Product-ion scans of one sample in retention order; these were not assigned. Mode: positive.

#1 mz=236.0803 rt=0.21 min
m/z | Intensity
83.0503 | 3
84.9609 | 3
87.0451 | 3
90.9781 | 8
100.9923 | 2
111.0457 | 9
145.0182 | 3
155.0724 | 32
156.0756 | 3
163.0301 | 11
169.9332 | 15
173.0833 | 10
177.0569 | 2
181.0641 | 6
183.8979 | 4
183.9149 | 27
185.9304 | 7
193.1001 | 8
201.9223 | 22
203.9384 | 14
213.9225 | 100
214.0885 | 11
214.9265 | 10
217.1107 | 4
219.9354 | 7
229.0795 | 2
231.9337 | 14
236.0803 | 38

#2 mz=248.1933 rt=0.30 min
m/z | Intensity
84.0814 | 3
114.0916 | 100
115.0950 | 72
116.0709 | 2
116.0972 | 37
117.0993 | 4
158.1176 | 10
159.1210 | 14
160.1229 | 19
161.1260 | 3
248.1936 | 18

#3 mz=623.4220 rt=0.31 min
m/z | Intensity
114.0915 | 21
158.1174 | 75
159.1208 | 7
289.2117 | 100
290.2149 | 17

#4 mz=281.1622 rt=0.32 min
m/z | Intensity
114.0916 | 61
115.0949 | 4
158.1175 | 17
245.1858 | 100
246.1890 | 14

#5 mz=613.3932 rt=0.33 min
m/z | Intensity
114.0916 | 24
158.1175 | 85
159.1209 | 6
289.2118 | 100
290.2150 | 14

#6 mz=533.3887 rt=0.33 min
m/z | Intensity
114.0916 | 100
115.0949 | 6
158.1175 | 53
159.1210 | 5
245.1857 | 41
246.1891 | 6
289.2118 | 77
290.2151 | 14

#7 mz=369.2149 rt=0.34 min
m/z | Intensity
114.0916 | 29
132.1019 | 3
153.1071 | 5
158.1175 | 40
159.1212 | 3
176.1280 | 94
177.1315 | 6
194.0943 | 10
196.0911 | 3
202.1436 | 27
203.1473 | 3
238.1202 | 100
239.1236 | 12
240.1171 | 28
245.1856 | 32
246.1886 | 3
289.2118 | 27
290.2156 | 4
369.2144 | 13

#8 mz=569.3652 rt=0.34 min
m/z | Intensity
114.0916 | 100
115.0949 | 6
158.1175 | 89
159.1210 | 7
245.1857 | 23
246.1891 | 3
267.1672 | 3
289.2117 | 96
290.2150 | 14

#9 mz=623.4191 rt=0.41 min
m/z | Intensity
114.0916 | 16
158.1175 | 63
159.1211 | 5
289.2119 | 100
290.2151 | 18

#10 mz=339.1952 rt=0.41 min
m/z | Intensity
101.0849 | 3
103.0764 | 3
111.0457 | 4
114.0917 | 52
115.0964 | 4
123.0968 | 100
136.0635 | 4
145.1097 | 40
149.0250 | 4
155.0703 | 26
158.1176 | 20
167.1230 | 7
173.0834 | 4
217.1097 | 3
245.1858 | 30
246.1938 | 4

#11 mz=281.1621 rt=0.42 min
m/z | Intensity
89.0603 | 3
114.0916 | 75
115.0950 | 6
158.1175 | 18
193.0969 | 4
219.0762 | 8
245.1858 | 100
246.1890 | 14

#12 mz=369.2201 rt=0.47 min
m/z | Intensity
93.8853 | 3
114.0930 | 53
121.8804 | 4
153.1091 | 16
158.1175 | 63
176.1282 | 100
177.1334 | 7
194.0965 | 7
202.1471 | 26
238.1203 | 83
239.1276 | 15
240.1212 | 20
243.8882 | 4
245.1904 | 24
289.2124 | 32
369.2205 | 7

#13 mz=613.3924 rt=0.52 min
m/z | Intensity
114.0916 | 24
158.1197 | 96
159.1228 | 6
289.2119 | 100
290.2152 | 14

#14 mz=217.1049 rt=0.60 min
m/z | Intensity
83.0497 | 1
101.0601 | 1
111.0444 | 4
114.0916 | 47
115.0949 | 3
129.0548 | 1
149.0708 | 1
155.0702 | 8
158.1175 | 2
173.0808 | 5
193.0970 | 7
217.1046 | 100

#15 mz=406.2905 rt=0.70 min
m/z | Intensity
114.0929 | 32
155.0723 | 6
158.1175 | 95
159.1212 | 10
173.0822 | 2
289.2119 | 100
290.2149 | 18
389.1876 | 6

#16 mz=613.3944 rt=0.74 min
m/z | Intensity
114.0916 | 30
158.1175 | 94
159.1231 | 7
289.2118 | 100
290.2151 | 17

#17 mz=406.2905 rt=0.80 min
m/z | Intensity
114.0915 | 28
155.0722 | 8
158.1175 | 84
159.1210 | 12
263.0269 | 6
289.2118 | 100
290.2151 | 18
335.0465 | 3
389.1842 | 4

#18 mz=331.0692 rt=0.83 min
m/z | Intensity
87.0455 | 5
114.0917 | 20
141.0236 | 6
158.1175 | 31
159.0351 | 7
167.1250 | 7
176.1280 | 11
185.0149 | 29
203.0226 | 100
204.0289 | 9
221.0332 | 45
222.0384 | 2
331.0696 | 26

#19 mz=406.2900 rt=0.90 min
m/z | Intensity
114.0916 | 35
155.0723 | 4
158.1175 | 96
159.1210 | 8
289.1815 | 5
289.2119 | 100
290.2144 | 20
389.1875 | 4

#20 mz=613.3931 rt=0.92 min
m/z | Intensity
114.0916 | 24
158.1175 | 78
159.1231 | 6
289.2119 | 100
290.2150 | 17

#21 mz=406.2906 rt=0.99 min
m/z | Intensity
114.0917 | 28
155.0725 | 6
158.1176 | 91
159.1210 | 10
217.1102 | 2
289.2119 | 100
290.2160 | 23
389.1882 | 5

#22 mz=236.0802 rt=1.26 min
m/z | Intensity
83.0867 | 4
84.9609 | 6
87.0455 | 4
88.0767 | 6
89.0611 | 4
111.0457 | 14
114.0924 | 4
149.0726 | 6
155.0703 | 45
163.0303 | 16
169.9328 | 22
172.0586 | 5
173.0831 | 17
175.0890 | 13
181.0406 | 5
181.0638 | 4
183.9148 | 24
193.0971 | 46
201.9228 | 23
202.9264 | 4
203.9416 | 15
213.9225 | 100
214.0889 | 17
217.1101 | 6
219.1167 | 5
219.9363 | 6
231.9370 | 14
236.0804 | 56

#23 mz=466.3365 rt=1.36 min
m/z | Intensity
114.0916 | 56
158.1197 | 12
185.2227 | 3
245.1859 | 100
246.1930 | 17
253.1281 | 3
395.1338 | 3

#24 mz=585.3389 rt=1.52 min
m/z | Intensity
76.9815 | 5
114.0929 | 41
123.0926 | 8
158.1175 | 100
159.1232 | 8
173.1307 | 6
193.0997 | 20
219.0795 | 37
221.0500 | 5
230.1733 | 6
336.2222 | 6
341.1683 | 28
342.1681 | 8
411.4467 | 6

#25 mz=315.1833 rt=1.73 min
m/z | Intensity
102.0917 | 13
106.0655 | 6
108.0685 | 5
114.0915 | 5
122.0840 | 5
123.0918 | 100
124.0954 | 12
149.0710 | 13
149.1072 | 5
150.0745 | 3
158.1175 | 2
166.0975 | 3
167.1178 | 27
168.1215 | 2
175.0865 | 10
193.0971 | 20
194.1004 | 3
315.1818 | 9

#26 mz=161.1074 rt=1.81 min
m/z | Intensity
80.9456 | 4
84.9604 | 1
98.9560 | 1
106.0653 | 1
114.9713 | 1
115.9702 | 1
116.9664 | 6
119.0606 | 2
125.0599 | 2
133.0759 | 1
137.9869 | 2
138.9858 | 2
139.9821 | 18
146.0838 | 3
161.1073 | 100

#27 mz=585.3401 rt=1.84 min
m/z | Intensity
114.0915 | 28
123.0932 | 9
145.0749 | 2
149.0726 | 3
158.1175 | 76
159.1228 | 8
193.0968 | 15
219.0765 | 23
220.0818 | 2
245.1884 | 3
305.1468 | 100
341.1607 | 25
342.1656 | 3
585.3392 | 18

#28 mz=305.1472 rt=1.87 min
m/z | Intensity
84.9610 | 2
100.0761 | 20
112.0767 | 3
114.0918 | 17
130.0880 | 13
139.0748 | 3
145.0741 | 16
155.0722 | 8
155.1199 | 3
158.1197 | 4
173.0829 | 3
174.1125 | 37
175.1169 | 6
189.0654 | 3
202.1436 | 100
203.1472 | 15
259.0805 | 8
263.9104 | 3
288.0334 | 4

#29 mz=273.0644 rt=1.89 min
m/z | Intensity
87.0446 | 8
100.9914 | 14
114.0916 | 13
119.0018 | 24
126.0913 | 2
137.0121 | 7
142.1226 | 6
145.0171 | 16
155.0700 | 2
158.1175 | 9
163.0277 | 100
164.0312 | 5
170.1544 | 2
181.0383 | 19
188.0794 | 3
214.0588 | 3
255.0539 | 7
273.0643 | 85

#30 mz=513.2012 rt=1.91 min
m/z | Intensity
129.0524 | 2
151.0341 | 21
173.0185 | 6
173.0833 | 4
187.0079 | 3
213.0233 | 3
253.0556 | 4
257.0499 | 20
257.1036 | 14
258.0514 | 4
259.0796 | 7
279.0812 | 100
280.0849 | 14
385.0977 | 3

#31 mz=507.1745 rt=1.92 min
m/z | Intensity
119.0017 | 2
145.0191 | 5
163.0277 | 23
181.0386 | 4
255.0536 | 3
273.0642 | 100
274.0674 | 14
291.0749 | 25
292.0779 | 3

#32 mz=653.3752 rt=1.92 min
m/z | Intensity
114.0916 | 43
155.0722 | 8
158.1175 | 100
159.1232 | 10
175.0864 | 30
193.0990 | 5
222.1622 | 4
653.3752 | 14

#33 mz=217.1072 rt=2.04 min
m/z | Intensity
83.0497 | 18
83.0859 | 2
85.0655 | 3
87.0445 | 3
89.0238 | 3
89.0603 | 7
101.0601 | 11
111.0443 | 56
112.0476 | 5
113.0598 | 2
114.0916 | 19
127.0755 | 6
129.0547 | 16
149.0711 | 3
155.0702 | 100
156.0736 | 11
173.0808 | 63
174.0842 | 6
194.9433 | 8
199.0966 | 8
217.1070 | 55

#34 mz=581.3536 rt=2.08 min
m/z | Intensity
114.0917 | 34
123.0928 | 3
136.0620 | 2
158.1176 | 100
159.1229 | 10
175.0523 | 4
182.2067 | 2
192.9196 | 2
193.0623 | 6
193.0985 | 4
219.0798 | 10
237.0870 | 54
238.0929 | 3
245.1880 | 5
253.8624 | 2
258.8449 | 2
319.1685 | 3
365.1061 | 3
581.3552 | 27

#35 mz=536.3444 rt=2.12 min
m/z | Intensity
114.0917 | 38
158.1175 | 100
159.1211 | 11
175.0522 | 3
219.0763 | 94
220.0799 | 12
245.1897 | 7
292.1648 | 27
293.1731 | 5
536.3449 | 18

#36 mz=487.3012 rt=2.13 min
m/z | Intensity
83.0868 | 3
114.0916 | 35
155.0702 | 12
158.1175 | 100
159.1230 | 8
243.1228 | 12
487.3005 | 22

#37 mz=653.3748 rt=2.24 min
m/z | Intensity
114.0916 | 36
155.0721 | 6
158.1176 | 100
159.1228 | 7
175.0894 | 32
279.1544 | 4
435.2036 | 4

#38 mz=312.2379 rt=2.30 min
m/z | Intensity
87.0453 | 2
89.0602 | 8
103.0757 | 31
106.0666 | 4
108.0699 | 6
114.0928 | 5
123.0918 | 100
124.0768 | 2
124.0965 | 4
133.0878 | 6
147.1035 | 5
149.0729 | 13
158.1198 | 4
165.1037 | 6
165.1144 | 8
193.0972 | 20
297.1935 | 2
312.2390 | 9

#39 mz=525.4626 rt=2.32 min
m/z | Intensity
76.0770 | 3
158.1539 | 20
240.2094 | 6
240.2319 | 100
241.2354 | 20

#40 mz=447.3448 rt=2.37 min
m/z | Intensity
83.0504 | 10
86.8859 | 6
103.0761 | 7
111.0457 | 38
126.1036 | 19
149.0716 | 14
153.0558 | 7
155.0701 | 100
167.1181 | 45
173.0808 | 91
186.8469 | 5
193.1001 | 29
197.0826 | 20
215.0942 | 6
217.1088 | 15
241.1110 | 46
301.0600 | 37
431.1910 | 68
432.2000 | 9

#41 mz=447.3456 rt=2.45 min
m/z | Intensity
83.0502 | 3
87.0453 | 3
103.0765 | 3
111.0384 | 4
111.0455 | 16
114.0928 | 2
123.0928 | 5
133.0869 | 3
142.8147 | 3
149.0243 | 3
155.0702 | 47
156.0751 | 4
167.1198 | 3
173.0809 | 63
193.0993 | 6
197.0808 | 20
229.0405 | 3
241.1066 | 22
242.1131 | 4
273.0661 | 3
301.0272 | 7
301.0589 | 100
319.0703 | 19
350.6924 | 3
359.7111 | 3
387.1682 | 3
431.1917 | 40
432.2017 | 10

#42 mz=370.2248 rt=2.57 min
m/z | Intensity
75.1007 | 7
87.0454 | 4
89.0602 | 37
95.0172 | 4
100.0761 | 26
103.0757 | 31
106.0667 | 4
108.0696 | 6
109.0324 | 4
114.0915 | 30
117.0913 | 19
123.0919 | 92
133.0862 | 27
147.1033 | 5
149.0730 | 46
155.0719 | 5
155.1179 | 100
158.1174 | 52
161.1190 | 4
219.0785 | 9
222.1620 | 6
240.0948 | 4
248.1429 | 16
289.2162 | 5
297.1343 | 51
298.1416 | 6
355.2370 | 4
370.2293 | 6

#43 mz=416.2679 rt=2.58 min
m/z | Intensity
77.0068 | 3
95.0163 | 6
103.0757 | 100
104.0803 | 6
109.0319 | 14
111.0457 | 3
121.0331 | 4
123.0930 | 3
135.0472 | 34
147.0491 | 22
147.1015 | 53
148.1050 | 4
149.0728 | 4
155.0725 | 4
173.0809 | 5
179.0735 | 9
191.0732 | 7
196.2084 | 2
217.1102 | 3
223.1027 | 4
235.1034 | 8
353.1979 | 8
354.2083 | 2

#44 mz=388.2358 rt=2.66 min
m/z | Intensity
83.0498 | 7
89.0604 | 3
95.0162 | 4
101.0601 | 3
103.0757 | 47
104.0790 | 4
109.0318 | 6
111.0443 | 16
114.0917 | 10
123.0915 | 3
127.0753 | 6
129.0548 | 3
135.0472 | 14
147.0472 | 10
147.1015 | 18
155.0702 | 100
156.0735 | 7
158.1174 | 10
173.0808 | 31
179.0734 | 4
189.0438 | 3
193.0971 | 3
199.0961 | 3
207.0546 | 4
217.1070 | 15
261.1331 | 5
317.0898 | 3
345.1545 | 5

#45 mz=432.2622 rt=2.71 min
m/z | Intensity
77.0059 | 5
83.0497 | 6
95.0163 | 8
103.0757 | 100
104.0790 | 6
109.0318 | 5
111.0443 | 12
121.0317 | 4
127.0754 | 4
135.0472 | 11
145.0678 | 2
147.0471 | 24
147.1014 | 23
155.0701 | 71
156.0734 | 5
173.0807 | 14
179.0732 | 10
191.0732 | 13
217.1068 | 9
235.0993 | 5
389.1802 | 5
397.2243 | 2

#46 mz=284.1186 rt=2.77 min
m/z | Intensity
89.0602 | 28
90.0646 | 14
91.0654 | 7
107.0718 | 15
108.0741 | 9
109.0749 | 12
114.0929 | 6
121.0763 | 8
147.0573 | 10
148.0588 | 8
149.0614 | 4
149.0729 | 17
175.0505 | 9
176.0532 | 8
177.0579 | 12
193.0974 | 20
194.1006 | 15
195.1028 | 22
219.0762 | 33
220.0797 | 30
221.0603 | 4
221.0816 | 100
222.0841 | 18
237.0910 | 5
238.0900 | 10
239.0920 | 43
240.0981 | 7
284.1181 | 83

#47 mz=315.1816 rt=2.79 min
m/z | Intensity
106.0666 | 10
108.0697 | 5
114.0916 | 12
122.0852 | 5
123.0918 | 100
124.0776 | 9
124.0958 | 10
126.0930 | 20
139.0879 | 5
149.0709 | 29
149.1084 | 3
155.0724 | 12
158.1178 | 10
167.0815 | 35
167.1181 | 20
168.0863 | 3
175.0891 | 9
179.0026 | 6
184.9911 | 5
193.0972 | 23
194.1029 | 3
201.0233 | 3
227.0386 | 3
245.0147 | 8
245.0506 | 8
271.0279 | 3
273.0416 | 43
289.0401 | 3

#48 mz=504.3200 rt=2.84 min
m/z | Intensity
77.0067 | 4
89.0606 | 2
95.0162 | 10
103.0757 | 100
104.0802 | 4
109.0330 | 5
121.0315 | 6
123.0934 | 4
135.0474 | 7
147.0472 | 43
147.1014 | 34
148.1072 | 5
158.1196 | 17
165.0600 | 4
179.0733 | 9
189.0971 | 4
191.0733 | 18
193.0997 | 3
235.0992 | 12
331.1320 | 3
364.0642 | 4
441.2582 | 4

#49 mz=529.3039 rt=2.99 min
m/z | Intensity
77.0059 | 11
87.0445 | 3
89.0602 | 5
95.0163 | 31
103.0757 | 100
104.0789 | 6
109.0318 | 5
115.0755 | 3
117.0912 | 3
121.0317 | 7
133.0861 | 3
135.0472 | 4
145.0680 | 5
147.0471 | 56
147.1014 | 16
148.0491 | 4
165.0576 | 5
179.0737 | 3
189.0940 | 3
191.0732 | 15
192.0747 | 2
235.0991 | 3

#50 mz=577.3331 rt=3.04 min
m/z | Intensity
87.0454 | 5
89.0602 | 60
103.0757 | 100
104.0802 | 6
133.0859 | 32
147.1035 | 30
148.1063 | 3
149.0709 | 9
175.0891 | 8
177.1147 | 8
193.0971 | 86
194.1007 | 9
429.2784 | 5

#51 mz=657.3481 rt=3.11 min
m/z | Intensity
103.0762 | 1
285.8496 | 1
521.2932 | 3
522.3013 | 1
657.3483 | 100

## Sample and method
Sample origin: Homo sapiens
MS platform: Q Exactive
Study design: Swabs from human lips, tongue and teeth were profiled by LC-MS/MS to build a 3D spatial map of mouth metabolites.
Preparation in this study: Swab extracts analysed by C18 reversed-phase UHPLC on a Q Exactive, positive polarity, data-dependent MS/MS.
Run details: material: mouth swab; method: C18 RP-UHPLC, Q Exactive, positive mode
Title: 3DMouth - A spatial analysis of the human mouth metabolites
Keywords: Human, Swab, Mouth, Teeth
